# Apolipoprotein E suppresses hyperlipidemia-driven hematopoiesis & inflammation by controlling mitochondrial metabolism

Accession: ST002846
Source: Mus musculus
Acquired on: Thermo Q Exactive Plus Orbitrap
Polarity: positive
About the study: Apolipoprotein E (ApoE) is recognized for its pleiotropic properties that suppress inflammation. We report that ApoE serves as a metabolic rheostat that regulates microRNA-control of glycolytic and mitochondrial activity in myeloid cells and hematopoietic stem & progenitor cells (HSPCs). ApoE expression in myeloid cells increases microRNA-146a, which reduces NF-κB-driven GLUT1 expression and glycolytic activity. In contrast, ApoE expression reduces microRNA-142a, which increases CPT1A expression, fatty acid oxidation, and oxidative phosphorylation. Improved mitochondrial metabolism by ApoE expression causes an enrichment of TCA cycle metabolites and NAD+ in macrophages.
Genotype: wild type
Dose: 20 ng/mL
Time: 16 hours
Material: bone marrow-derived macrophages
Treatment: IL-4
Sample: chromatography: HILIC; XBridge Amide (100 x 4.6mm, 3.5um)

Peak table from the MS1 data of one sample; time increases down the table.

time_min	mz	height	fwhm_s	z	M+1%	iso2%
12.38	180.9040	1.8e5	12	-	-	-
12.38	104.9962	1.4e5	17	-	-	-
12.38	180.9785	1.3e5	64	-	-	-
12.38	262.9071	1.1e5	9	-	-	-
12.38	430.0892	9.8e4	10	-	-	-
12.38	246.9332	9.2e4	10	-	-	-
12.38	527.0856	9.0e4	9	-	-	-
12.38	292.1139	7.7e4	10	-	-	-
12.40	158.9221	2.7e5	12	-	-	-
12.40	451.2395	7.6e4	12	-	-	-
12.43	205.0820	1.7e5	14	-	-	-
12.43	265.0409	9.0e4	9	-	-	-
12.43	380.1040	8.7e4	9	-	-	-
12.43	278.9554	7.8e4	47	-	-	-
12.46	336.1400	1.6e6	14	-	-	-
12.46	221.0769	8.0e5	10	1	7	-
12.46	637.1356	7.9e5	10	1	22	-
12.46	358.1220	5.8e5	10	-	-	-
12.46	489.1147	4.6e5	10	1	16	-
12.46	659.1177	3.0e5	7	-	-	-
12.46	511.0964	1.1e5	9	-	-	-
12.46	171.1856	1.0e5	20	-	-	-
12.46	243.0589	9.1e4	10	-	-	-
12.49	164.9206	1.7e6	10	-	-	-
12.49	156.0768	1.1e6	7	-	-	-
12.49	180.8944	5.9e5	10	-	-	-
12.49	335.0736	5.9e5	10	1	10	-
12.49	246.9237	2.2e5	9	-	-	-
12.49	262.8976	2.1e5	9	-	-	-
12.49	375.0981	2.1e5	5	-	-	-
12.49	357.0555	2.0e5	10	-	-	-
12.49	214.0217	1.0e5	12	-	-	-
12.49	346.0399	9.2e4	9	-	-	-
12.49	196.8684	8.5e4	7	-	-	-
12.49	374.0958	7.6e4	9	-	-	-
12.52	130.0500	1.8e6	14	-	-	-
12.52	170.0811	9.0e5	17	1	8	-
12.52	192.0397	4.0e5	17	-	-	-
12.52	324.0590	3.6e5	14	-	-	-
12.52	219.0975	2.2e5	14	-	-	-
